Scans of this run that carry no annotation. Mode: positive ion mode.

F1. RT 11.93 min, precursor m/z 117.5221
115.962 1.00; 76.934 0.39; 93.959 0.39; 111.955 0.30; 94.936 0.27; 103.954 0.23

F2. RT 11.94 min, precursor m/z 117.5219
76.930 1.00; 86.946 0.85; 92.948 0.77; 113.965 0.54; 112.947 0.49; 94.945 0.46; 101.947 0.46

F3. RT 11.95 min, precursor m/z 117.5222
113.022 1.00; 94.949 0.87; 110.956 0.63; 75.925 0.60; 76.933 0.60; 112.953 0.53

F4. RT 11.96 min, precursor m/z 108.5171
88.001 1.00; 95.013 0.83; 96.008 0.64; 87.008 0.62; 93.008 0.62; 97.006 0.60; 99.006 0.53; 98.951 0.49; 106.008 0.49; 99.948 0.43; 82.063 0.40

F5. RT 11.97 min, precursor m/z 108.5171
97.010 1.00; 98.011 0.43; 87.004 0.30; 96.009 0.30; 106.013 0.25

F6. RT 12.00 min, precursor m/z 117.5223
93.956 1.00; 114.027 0.95; 94.940 0.91; 76.938 0.84; 88.003 0.74; 103.936 0.56; 110.957 0.56; 104.926 0.51; 77.934 0.47; 112.956 0.37

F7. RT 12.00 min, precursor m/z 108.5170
87.000 1.00; 105.013 0.73; 98.007 0.71; 106.014 0.69; 96.009 0.63; 107.014 0.41; 98.932 0.37; 95.951 0.35

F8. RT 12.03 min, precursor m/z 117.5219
94.942 1.00; 76.932 0.92; 75.946 0.29; 115.962 0.21; 113.023 0.20; 100.034 0.18; 111.971 0.14; 112.967 0.14; 92.948 0.14; 106.013 0.14; 104.941 0.13; 75.924 0.12; 93.944 0.12; 93.956 0.11

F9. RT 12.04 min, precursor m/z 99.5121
97.010 1.00; 98.007 0.23; 88.003 0.21; 87.004 0.07; 89.002 0.05; 87.988 0.05; 78.999 0.02; 96.006 0.02; 95.005 0.02; 97.089 0.02; 74.938 0.02; 83.081 0.01; 92.947 0.01

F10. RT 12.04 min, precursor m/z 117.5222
94.942 1.00; 104.939 0.41; 85.945 0.27; 76.933 0.26; 109.009 0.20; 92.946 0.18; 75.924 0.16; 103.954 0.16; 113.959 0.16; 76.910 0.14; 93.943 0.14; 112.957 0.13; 75.949 0.12

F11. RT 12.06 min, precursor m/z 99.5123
97.010 1.00; 98.007 0.32; 88.005 0.24; 89.000 0.05; 87.004 0.04; 79.001 0.03; 74.939 0.03; 96.009 0.03; 92.951 0.03; 97.036 0.02; 97.066 0.02; 79.996 0.01; 96.928 0.01; 97.113 0.01

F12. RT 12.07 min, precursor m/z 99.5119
97.009 1.00; 88.003 0.31; 98.007 0.20; 78.998 0.04; 96.011 0.04; 87.003 0.03; 89.000 0.02; 92.947 0.02; 90.008 0.01; 97.056 0.01; 76.929 0.01

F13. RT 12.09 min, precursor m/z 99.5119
97.009 1.00; 98.007 0.24; 88.004 0.16; 79.000 0.05; 96.009 0.03; 87.005 0.03; 89.005 0.02; 97.122 0.01

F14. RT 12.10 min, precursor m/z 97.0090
97.009 1.00; 85.008 0.18; 94.010 0.16; 88.003 0.16; 87.004 0.12; 89.947 0.09

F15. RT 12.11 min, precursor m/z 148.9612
148.961 1.00; 116.971 0.26; 118.967 0.14; 108.063 0.08; 140.071 0.06; 118.945 0.05; 107.914 0.05; 145.977 0.05; 78.929 0.04; 77.941 0.04; 105.947 0.04; 108.944 0.04; 88.937 0.03; 137.966 0.03

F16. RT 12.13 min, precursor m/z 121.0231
91.966 1.00; 97.009 0.75; 114.983 0.59; 107.014 0.37; 98.009 0.35; 110.014 0.30; 116.978 0.30; 78.930 0.28; 106.011 0.24; 82.065 0.23; 116.015 0.23; 113.965 0.22; 96.941 0.19; 98.942 0.18

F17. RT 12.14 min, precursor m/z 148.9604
148.962 1.00; 116.971 0.87; 128.986 0.13; 122.074 0.10; 116.946 0.09; 118.953 0.08; 130.948 0.08; 140.091 0.08; 95.952 0.07; 109.076 0.07; 107.061 0.07; 106.918 0.07; 118.968 0.06; 123.955 0.04

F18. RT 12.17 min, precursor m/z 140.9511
140.951 1.00; 118.967 0.40; 82.026 0.14; 118.939 0.14; 119.952 0.13; 112.928 0.12; 130.983 0.12; 97.012 0.11; 130.022 0.10; 96.966 0.10; 128.975 0.10; 103.958 0.09; 92.948 0.08; 116.927 0.08

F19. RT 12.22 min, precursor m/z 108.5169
96.009 1.00; 87.003 0.26; 98.012 0.22; 106.013 0.12; 107.015 0.10; 77.998 0.08; 95.010 0.08; 96.101 0.08; 87.999 0.08; 90.948 0.07

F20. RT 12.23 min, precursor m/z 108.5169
96.008 1.00; 87.005 0.92; 105.014 0.43; 98.012 0.41; 106.016 0.28; 85.006 0.23; 97.009 0.19; 88.002 0.19; 96.026 0.15; 95.013 0.15; 78.000 0.11; 84.003 0.11; 103.015 0.09; 89.952 0.09

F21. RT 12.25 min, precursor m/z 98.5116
97.009 1.00; 96.008 0.67; 87.003 0.66; 88.003 0.24; 88.026 0.06; 88.959 0.06; 79.014 0.05

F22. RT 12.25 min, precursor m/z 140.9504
140.950 1.00; 113.965 0.17; 135.954 0.10; 113.081 0.07; 101.945 0.06; 137.962 0.06; 99.935 0.06; 74.936 0.05; 117.935 0.05; 120.959 0.05; 115.958 0.04; 133.947 0.04; 109.017 0.04; 118.965 0.04

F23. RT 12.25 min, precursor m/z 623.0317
623.030 1.00; 245.938 0.72; 540.002 0.54; 393.967 0.45; 287.950 0.33; 415.972 0.33; 244.927 0.32; 246.918 0.28; 558.016 0.26; 413.973 0.25; 289.942 0.22; 371.964 0.22; 351.958 0.22; 243.940 0.20

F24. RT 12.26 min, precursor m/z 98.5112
97.010 1.00; 87.005 0.45; 96.008 0.44; 88.004 0.21; 79.001 0.07; 95.010 0.06; 87.047 0.05; 79.019 0.05; 83.999 0.04

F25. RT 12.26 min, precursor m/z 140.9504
140.950 1.00; 131.971 0.10; 96.969 0.10; 131.951 0.08; 132.964 0.07; 84.058 0.07; 118.956 0.07; 116.923 0.07; 123.056 0.06; 102.949 0.05; 113.965 0.05; 82.024 0.05; 124.952 0.05; 120.951 0.05

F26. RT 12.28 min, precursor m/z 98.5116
97.009 1.00; 96.008 0.81; 88.004 0.33; 87.003 0.28; 89.874 0.09; 78.995 0.07; 80.937 0.06; 90.945 0.04; 74.936 0.03

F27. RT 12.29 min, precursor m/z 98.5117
96.009 1.00; 97.008 0.83; 87.003 0.45; 95.012 0.13; 88.004 0.09; 79.019 0.08; 92.947 0.08; 86.064 0.08; 78.000 0.07; 79.000 0.06; 88.025 0.06

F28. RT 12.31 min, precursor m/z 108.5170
87.003 1.00; 96.010 0.80; 86.007 0.28; 95.010 0.25; 86.890 0.13; 97.030 0.11; 98.013 0.11; 77.997 0.09; 105.017 0.09; 99.948 0.08; 100.036 0.08; 88.002 0.08; 90.942 0.07; 80.051 0.07

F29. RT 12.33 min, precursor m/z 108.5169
87.003 1.00; 96.009 0.98; 97.009 0.12; 86.007 0.11; 95.014 0.11; 81.042 0.09; 97.026 0.09; 90.900 0.06; 86.088 0.05

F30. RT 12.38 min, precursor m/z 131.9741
86.097 1.00; 131.971 0.97; 111.021 0.62; 109.021 0.46; 98.016 0.32; 107.016 0.32; 97.010 0.27; 108.011 0.25; 128.926 0.25; 88.003 0.22; 121.969 0.22; 92.951 0.18; 94.008 0.18; 99.995 0.18

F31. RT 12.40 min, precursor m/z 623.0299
623.034 1.00; 245.935 0.73; 475.998 0.50; 393.966 0.48; 287.950 0.37; 391.983 0.37; 247.929 0.35; 540.000 0.35; 125.991 0.29; 558.004 0.29; 246.914 0.28; 182.968 0.27; 243.942 0.27; 244.923 0.26

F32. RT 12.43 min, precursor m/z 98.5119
96.009 1.00; 87.004 0.56; 97.008 0.19; 88.025 0.12; 88.005 0.08; 78.004 0.06; 90.948 0.05; 86.000 0.03

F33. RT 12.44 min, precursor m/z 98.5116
87.005 1.00; 96.009 0.96; 88.026 0.33; 97.009 0.21; 88.003 0.18; 79.014 0.08; 86.005 0.07; 84.000 0.07; 95.978 0.07; 95.011 0.06; 89.003 0.05; 90.948 0.05

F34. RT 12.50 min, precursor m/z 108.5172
87.003 1.00; 96.009 0.83; 95.011 0.36; 105.013 0.14; 97.029 0.14; 107.013 0.06; 106.027 0.06; 86.009 0.05; 98.017 0.05; 84.998 0.03; 98.949 0.03; 104.014 0.02; 97.880 0.02; 90.944 0.02

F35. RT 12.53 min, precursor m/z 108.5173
96.009 1.00; 87.005 0.84; 95.012 0.16; 105.013 0.15; 106.034 0.14; 97.029 0.11; 77.997 0.10; 98.017 0.06; 96.048 0.04; 94.013 0.04; 85.007 0.03; 88.024 0.03; 86.007 0.03; 95.033 0.03

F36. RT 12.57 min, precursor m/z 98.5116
96.009 1.00; 87.004 0.79; 97.008 0.09; 88.024 0.06; 88.004 0.06; 90.946 0.04; 84.006 0.04; 78.001 0.04; 95.009 0.04; 89.948 0.03; 86.007 0.03; 96.979 0.02; 88.953 0.01; 76.984 0.01

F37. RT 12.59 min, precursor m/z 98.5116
96.009 1.00; 87.004 0.66; 95.011 0.10; 88.023 0.07; 90.947 0.06; 86.006 0.04; 97.009 0.03; 79.018 0.02; 88.002 0.02; 87.106 0.02; 77.999 0.01; 96.091 0.01; 92.952 0.01

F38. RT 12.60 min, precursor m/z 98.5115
96.009 1.00; 87.004 0.80; 97.009 0.05; 90.946 0.04; 77.998 0.03; 86.006 0.03; 95.013 0.03; 88.021 0.02; 88.953 0.01; 87.116 0.01

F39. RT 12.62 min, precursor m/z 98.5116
96.009 1.00; 87.004 0.76; 77.998 0.06; 97.008 0.04; 86.005 0.03; 88.003 0.03; 88.021 0.03; 90.947 0.02; 95.012 0.02; 80.977 0.01; 93.065 0.01; 88.950 0.01

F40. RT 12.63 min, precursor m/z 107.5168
86.008 1.00; 95.010 0.75; 104.020 0.21; 87.003 0.19; 96.010 0.18; 90.904 0.11; 88.934 0.07; 90.945 0.07; 105.009 0.06

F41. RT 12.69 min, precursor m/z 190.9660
167.952 1.00; 149.942 0.21; 128.021 0.14; 169.945 0.14; 165.982 0.13; 132.919 0.10; 176.903 0.09; 108.914 0.09; 143.976 0.09; 176.118 0.09; 97.994 0.08; 135.943 0.08; 107.931 0.08; 168.929 0.08

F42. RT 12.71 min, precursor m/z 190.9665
167.949 1.00; 168.949 0.28; 149.937 0.19; 186.956 0.17; 186.936 0.14; 125.937 0.13; 107.934 0.12; 177.958 0.11; 155.982 0.10; 131.929 0.10; 112.993 0.09; 146.975 0.08; 127.030 0.08; 143.974 0.08

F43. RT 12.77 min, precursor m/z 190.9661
167.952 1.00; 150.934 0.31; 185.961 0.25; 168.946 0.23; 169.946 0.21; 107.930 0.18; 125.945 0.14; 149.934 0.14; 121.966 0.13; 126.920 0.12; 181.946 0.12; 131.930 0.12; 147.997 0.12; 190.967 0.11

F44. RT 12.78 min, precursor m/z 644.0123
644.012 1.00; 450.417 0.15; 396.230 0.12; 174.905 0.12; 307.940 0.12; 419.782 0.12; 592.746 0.12; 542.189 0.11; 329.078 0.11; 537.308 0.11; 585.774 0.11; 391.358 0.11; 594.790 0.11; 471.793 0.10

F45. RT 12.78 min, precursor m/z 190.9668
167.950 1.00; 149.935 0.24; 185.961 0.17; 131.973 0.13; 120.947 0.11; 81.034 0.10; 157.066 0.10; 146.028 0.09; 173.106 0.09; 180.047 0.09; 141.960 0.09; 130.997 0.08; 139.982 0.08; 168.910 0.08

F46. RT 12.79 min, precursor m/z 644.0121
644.006 1.00; 561.702 0.25; 562.009 0.21; 203.875 0.18; 578.712 0.17; 499.716 0.16; 558.203 0.16; 587.773 0.16; 575.377 0.15; 331.116 0.14; 467.653 0.14; 471.785 0.14; 569.238 0.14; 274.930 0.14

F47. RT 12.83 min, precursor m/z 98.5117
96.009 1.00; 87.004 0.92; 95.011 0.08; 97.011 0.07; 90.950 0.04; 77.997 0.04; 86.004 0.03; 88.021 0.02; 86.911 0.01; 88.950 0.01

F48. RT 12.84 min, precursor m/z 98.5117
96.009 1.00; 87.004 0.96; 95.012 0.10; 86.007 0.09; 90.948 0.06; 77.998 0.06; 88.004 0.02; 97.010 0.02; 88.025 0.02; 85.991 0.01; 79.019 0.01; 91.895 0.01; 76.999 0.01; 95.979 0.01

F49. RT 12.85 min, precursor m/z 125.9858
84.960 1.00; 102.970 0.27; 109.027 0.16; 102.953 0.13; 108.044 0.13; 120.973 0.11; 116.971 0.08; 115.945 0.07; 106.939 0.07; 84.015 0.06; 114.020 0.06; 90.946 0.06; 81.034 0.05; 103.948 0.05

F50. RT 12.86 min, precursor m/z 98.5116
96.009 1.00; 87.004 0.70; 86.008 0.05; 90.949 0.03; 97.011 0.03; 95.011 0.03; 88.005 0.03; 77.998 0.02; 87.103 0.01

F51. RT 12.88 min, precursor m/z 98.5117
87.004 1.00; 96.009 0.92; 86.006 0.12; 95.011 0.09; 77.999 0.07; 97.009 0.04; 90.949 0.04; 88.007 0.03; 93.054 0.03; 88.954 0.02; 86.917 0.02; 96.106 0.01; 87.105 0.01; 83.060 0.01

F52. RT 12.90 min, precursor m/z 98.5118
96.009 1.00; 87.004 0.81; 86.006 0.15; 90.949 0.07; 95.011 0.05; 77.999 0.05; 90.010 0.02; 86.056 0.02; 89.940 0.01

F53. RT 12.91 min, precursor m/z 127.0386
127.040 1.00; 84.959 0.55; 102.972 0.27; 109.027 0.15; 102.948 0.12; 99.048 0.10; 117.960 0.10; 80.048 0.09; 89.937 0.09; 98.986 0.09; 90.945 0.09; 84.940 0.08; 88.969 0.07; 108.045 0.06

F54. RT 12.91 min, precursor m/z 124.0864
124.086 1.00; 113.964 0.35; 108.958 0.26; 99.945 0.22; 109.031 0.22; 112.041 0.22; 90.946 0.20; 115.965 0.18; 117.956 0.17; 110.015 0.14; 115.940 0.11; 102.971 0.09; 99.022 0.09; 99.963 0.08

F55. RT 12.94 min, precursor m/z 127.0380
84.959 1.00; 127.040 0.79; 109.029 0.60; 102.971 0.24; 108.042 0.22; 81.034 0.15; 99.951 0.13; 118.957 0.11; 98.059 0.10; 100.014 0.09; 116.964 0.08; 120.957 0.08; 117.936 0.08; 115.943 0.08

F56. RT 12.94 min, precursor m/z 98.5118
96.009 1.00; 87.003 0.79; 86.007 0.06; 95.009 0.04; 90.948 0.04; 78.004 0.03; 88.022 0.03; 81.938 0.02; 88.006 0.02; 95.973 0.01; 87.086 0.01; 77.886 0.01; 96.085 0.01

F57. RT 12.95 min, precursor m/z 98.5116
96.009 1.00; 87.004 0.69; 90.947 0.08; 77.999 0.06; 88.004 0.04; 95.011 0.04; 86.006 0.03; 82.995 0.03; 97.008 0.02; 76.999 0.01; 79.019 0.01

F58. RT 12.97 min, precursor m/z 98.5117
96.009 1.00; 87.004 0.94; 95.011 0.13; 77.998 0.09; 86.007 0.06; 96.050 0.02; 82.996 0.02; 88.026 0.02; 87.114 0.02; 97.006 0.02

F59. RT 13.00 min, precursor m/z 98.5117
96.009 1.00; 87.004 0.73; 86.006 0.06; 90.948 0.06; 77.992 0.05; 79.996 0.02; 88.021 0.02; 97.010 0.02; 89.964 0.02

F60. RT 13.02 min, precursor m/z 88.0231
86.007 1.00; 77.002 0.21; 82.997 0.21; 78.000 0.13

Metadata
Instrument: maXis 4G
Run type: blank
Project: AMG Bloom Attack
